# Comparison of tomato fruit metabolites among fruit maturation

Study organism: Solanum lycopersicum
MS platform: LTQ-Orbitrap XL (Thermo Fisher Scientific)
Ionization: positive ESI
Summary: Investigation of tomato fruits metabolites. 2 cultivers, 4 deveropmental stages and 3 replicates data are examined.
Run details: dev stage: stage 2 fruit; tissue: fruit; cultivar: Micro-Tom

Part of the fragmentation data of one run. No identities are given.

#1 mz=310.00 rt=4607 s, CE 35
m=267.79 i=3; m=281.79 i=1; m=309.74 i=100

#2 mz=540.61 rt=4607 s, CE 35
m=326.86 i=13; m=522.80 i=11; m=534.71 i=100; m=535.73 i=5

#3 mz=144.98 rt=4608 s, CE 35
m=144.61 i=100

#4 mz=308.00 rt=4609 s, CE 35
m=265.69 i=2; m=279.82 i=1; m=307.72 i=100

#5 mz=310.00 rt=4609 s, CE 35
m=267.66 i=3; m=281.81 i=1; m=309.69 i=100

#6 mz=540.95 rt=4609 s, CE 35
m=326.91 i=9; m=522.87 i=7; m=534.82 i=100

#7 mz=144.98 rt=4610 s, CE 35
m=126.85 i=1; m=144.64 i=100

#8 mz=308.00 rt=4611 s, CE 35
m=265.71 i=2; m=307.72 i=100

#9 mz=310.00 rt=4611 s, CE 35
m=267.65 i=3; m=309.69 i=100

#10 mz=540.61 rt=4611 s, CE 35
m=326.93 i=11; m=522.82 i=11; m=534.74 i=100

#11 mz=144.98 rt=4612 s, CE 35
m=128.08 i=1; m=144.64 i=100

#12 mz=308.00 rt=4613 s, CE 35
m=265.68 i=3; m=307.70 i=100
